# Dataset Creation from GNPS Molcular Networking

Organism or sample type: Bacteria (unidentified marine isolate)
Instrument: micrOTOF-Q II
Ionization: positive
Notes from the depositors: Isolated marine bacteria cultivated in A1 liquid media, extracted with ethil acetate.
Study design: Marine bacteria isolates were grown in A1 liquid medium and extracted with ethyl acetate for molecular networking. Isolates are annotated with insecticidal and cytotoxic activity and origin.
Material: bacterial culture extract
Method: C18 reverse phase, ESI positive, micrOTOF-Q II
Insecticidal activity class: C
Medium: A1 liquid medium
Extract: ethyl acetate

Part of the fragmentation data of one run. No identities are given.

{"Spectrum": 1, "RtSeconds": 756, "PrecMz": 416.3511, "peaks": {"98.0930": 0.07, "99.0926": 0.02, "103.0502": 0.01, "141.0661": 0.01, "200.1485": 0.01, "303.1083": 0.01, "314.1006": 0.01, "399.3477": 0.01, "414.3310": 0.18, "416.3511": 1.00}}

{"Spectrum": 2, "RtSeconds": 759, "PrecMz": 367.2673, "peaks": {"103.0486": 0.10, "117.0869": 0.18, "118.0790": 0.14, "130.0602": 0.10, "187.0938": 0.11, "259.1195": 1.00, "260.1179": 0.23, "318.1173": 0.12, "319.1259": 0.13, "365.1270": 0.34}}

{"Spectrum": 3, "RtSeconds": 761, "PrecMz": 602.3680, "peaks": {"125.1019": 0.23, "303.1762": 0.29, "347.1959": 0.40, "391.2368": 0.26, "524.3005": 0.25, "567.3411": 1.00, "568.3459": 0.35, "585.3464": 0.30, "586.3479": 0.17, "602.3708": 0.41}}

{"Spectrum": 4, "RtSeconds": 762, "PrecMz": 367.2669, "peaks": {"91.0505": 0.13, "115.0658": 0.16, "117.0855": 0.33, "132.0731": 0.14, "259.1151": 1.00, "260.1237": 0.33, "281.0922": 0.14, "283.0764": 0.13, "365.1247": 0.41, "365.2696": 0.13}}

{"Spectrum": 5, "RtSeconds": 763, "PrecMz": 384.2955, "peaks": {"99.0797": 0.06, "117.0896": 1.00, "267.1508": 0.05, "292.2048": 0.07, "309.2328": 0.10, "366.2003": 0.14, "367.2646": 0.86, "368.1386": 0.09, "368.2773": 0.10, "369.2657": 0.06}}

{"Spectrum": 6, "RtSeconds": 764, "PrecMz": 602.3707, "peaks": {"99.0392": 0.53, "153.0829": 0.33, "303.1766": 1.00, "304.1811": 0.36, "347.2021": 0.53, "391.2239": 0.78, "435.2482": 0.48, "567.3430": 0.73, "585.3290": 0.42, "600.3091": 0.37}}

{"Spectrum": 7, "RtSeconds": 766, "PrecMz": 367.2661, "peaks": {"111.0895": 0.60, "117.0849": 1.00, "158.0572": 0.61, "259.1387": 0.76, "265.0964": 0.60, "283.0603": 0.50, "320.1261": 0.51, "321.1148": 0.51, "338.2167": 0.54, "365.1806": 0.56}}

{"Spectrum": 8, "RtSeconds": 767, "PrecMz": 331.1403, "peaks": {"106.0643": 0.25, "115.0522": 1.00, "130.0724": 0.26, "139.0909": 0.26, "160.0748": 0.28, "195.0938": 0.48, "276.1523": 0.29, "302.1730": 0.25, "315.1084": 0.36, "329.1188": 0.31}}

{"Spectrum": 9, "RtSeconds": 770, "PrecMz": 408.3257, "peaks": {"130.0820": 0.03, "228.7641": 0.03, "299.1497": 0.04, "332.1158": 0.03, "336.2099": 0.03, "365.3086": 0.10, "393.2979": 0.13, "394.3177": 0.06, "406.2877": 0.06, "408.3260": 1.00}}

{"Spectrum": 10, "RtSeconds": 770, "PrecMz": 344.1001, "peaks": {"105.0722": 0.07, "130.0236": 0.08, "144.0427": 0.06, "257.0735": 0.18, "285.0858": 0.11, "313.0581": 1.00, "314.0658": 0.26, "315.1834": 0.18, "329.1985": 0.14, "331.0713": 0.08}}

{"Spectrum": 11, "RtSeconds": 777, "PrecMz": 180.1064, "peaks": {"91.0538": 0.49, "105.0631": 1.00, "107.0916": 0.36, "109.0465": 0.74, "115.0522": 0.33, "117.0560": 0.85, "118.0622": 0.53, "121.0713": 0.74, "133.0635": 0.41, "148.0680": 0.33}}

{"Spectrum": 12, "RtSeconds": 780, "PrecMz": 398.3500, "peaks": {"98.0927": 0.18, "99.0946": 0.03, "396.3249": 1.00}}

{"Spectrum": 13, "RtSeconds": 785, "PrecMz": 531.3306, "peaks": {"287.1700": 0.05, "289.1610": 0.11, "301.1798": 0.10, "343.2341": 0.09, "503.3481": 0.05, "515.3188": 0.06, "516.3257": 0.08, "517.3065": 0.10, "529.3427": 0.25, "531.3376": 1.00}}

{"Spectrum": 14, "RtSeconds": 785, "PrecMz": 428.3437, "peaks": {"107.0783": 0.12, "238.0827": 0.13, "267.2780": 0.37, "291.2772": 0.11, "351.2945": 0.21, "353.2365": 0.23, "397.3181": 0.16, "410.3361": 1.00, "410.4601": 0.23, "426.3431": 0.32}}

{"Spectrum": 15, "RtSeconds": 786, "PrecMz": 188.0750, "peaks": {"102.0431": 1.00, "103.0448": 0.23, "104.0490": 0.28, "117.0592": 0.62, "118.0573": 0.11, "128.0493": 0.20, "129.0503": 0.43, "130.0546": 0.15, "133.0555": 0.08, "160.0776": 0.11}}

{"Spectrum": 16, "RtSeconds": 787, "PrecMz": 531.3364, "peaks": {"288.1642": 0.06, "301.1668": 0.05, "315.1762": 0.04, "343.2260": 0.13, "344.2162": 0.04, "487.2980": 0.04, "515.3041": 0.07, "516.3098": 0.23, "529.3623": 0.09, "531.3363": 1.00}}

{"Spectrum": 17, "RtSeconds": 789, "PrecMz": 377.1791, "peaks": {"101.0553": 1.00, "105.0599": 0.42, "123.0782": 0.42, "259.1018": 0.77, "293.0157": 0.46, "312.1723": 0.44, "316.1270": 0.69, "332.1720": 0.60, "356.1543": 0.53, "375.1585": 0.91}}

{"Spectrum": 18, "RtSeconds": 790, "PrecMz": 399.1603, "peaks": {"98.0921": 1.00, "99.0971": 0.08, "105.0778": 0.05, "281.0958": 0.13, "313.1232": 0.20, "382.3065": 0.09, "383.3159": 0.05, "396.3174": 0.15, "397.3275": 0.98, "399.1639": 0.71}}

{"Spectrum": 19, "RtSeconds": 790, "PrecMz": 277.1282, "peaks": {"91.0480": 0.82, "103.0412": 0.68, "131.0565": 0.57, "148.0915": 0.89, "183.0933": 0.60, "259.1037": 0.40, "260.0765": 0.48, "261.0707": 0.71, "263.1301": 1.00, "275.1657": 0.74}}

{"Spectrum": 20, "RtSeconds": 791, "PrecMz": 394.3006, "peaks": {"98.0919": 1.00, "101.0580": 0.26, "155.0819": 0.08, "259.1084": 0.11, "277.1291": 0.09, "352.2888": 0.09, "366.3159": 0.32, "379.2819": 0.36, "380.2881": 0.17, "392.2729": 0.07}}

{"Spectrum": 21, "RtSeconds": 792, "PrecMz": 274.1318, "peaks": {"91.0533": 0.07, "97.0078": 0.10, "98.0941": 0.08, "103.0508": 0.11, "104.0565": 0.09, "116.0443": 0.10, "257.0932": 0.08, "258.1397": 0.09, "272.1143": 0.18, "274.1338": 1.00}}

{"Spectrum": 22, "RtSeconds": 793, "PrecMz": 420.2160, "peaks": {"147.0910": 0.03, "258.1037": 0.10, "259.1072": 0.07, "272.1152": 0.03, "273.1249": 0.06, "274.1334": 1.00, "275.1355": 0.20}}

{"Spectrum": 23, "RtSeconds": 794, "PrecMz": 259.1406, "peaks": {"95.0534": 0.05, "106.0604": 0.05, "107.0580": 0.11, "108.0732": 0.09, "121.0674": 0.09, "129.0661": 0.06, "131.0537": 0.07, "135.0903": 0.26, "161.1160": 0.05, "259.1439": 1.00}}

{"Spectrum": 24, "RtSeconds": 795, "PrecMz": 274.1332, "peaks": {"91.0479": 0.04, "103.0460": 0.04, "104.0503": 0.07, "116.0634": 0.03, "120.0740": 0.03, "231.0832": 0.03, "258.0992": 0.29, "259.1060": 0.11, "272.1257": 0.06, "274.1328": 1.00}}

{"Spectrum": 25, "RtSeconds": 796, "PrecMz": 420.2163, "peaks": {"118.0637": 0.02, "147.0922": 0.06, "258.1033": 0.12, "259.1094": 0.08, "272.1141": 0.02, "273.1248": 0.09, "274.1337": 1.00, "275.1369": 0.17}}

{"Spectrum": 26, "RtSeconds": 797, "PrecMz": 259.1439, "peaks": {"95.0473": 0.09, "100.0682": 0.10, "107.0779": 0.10, "111.1124": 0.09, "117.0501": 0.11, "136.0709": 0.08, "140.0738": 0.08, "144.0796": 0.10, "212.1040": 0.09, "259.1446": 1.00}}

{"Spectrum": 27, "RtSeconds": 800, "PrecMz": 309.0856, "peaks": {"91.0517": 0.41, "93.0298": 0.19, "105.0802": 0.28, "108.0486": 0.20, "159.9987": 0.25, "164.0434": 0.23, "264.1399": 0.22, "291.0729": 0.41, "294.0700": 0.18, "309.0827": 1.00}}

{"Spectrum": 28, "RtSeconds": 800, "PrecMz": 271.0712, "peaks": {"97.0690": 0.11, "109.0751": 0.07, "115.0443": 0.09, "121.0828": 0.15, "128.0485": 0.11, "140.0444": 0.43, "143.1220": 0.11, "243.0913": 0.14, "252.1635": 0.13, "271.0694": 1.00}}

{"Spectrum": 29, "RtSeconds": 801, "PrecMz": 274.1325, "peaks": {"116.0377": 0.11, "120.0762": 0.13, "244.0934": 0.10, "255.0844": 0.09, "257.1029": 0.15, "258.0934": 0.30, "259.1082": 0.09, "264.7032": 0.12, "272.1256": 0.20, "274.1312": 1.00}}

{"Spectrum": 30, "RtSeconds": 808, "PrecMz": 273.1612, "peaks": {"91.0518": 0.46, "96.0695": 0.27, "103.0469": 0.62, "107.0494": 0.37, "115.0478": 0.35, "117.0793": 0.36, "119.0465": 0.62, "122.0776": 0.28, "123.0906": 1.00, "258.1193": 0.37}}
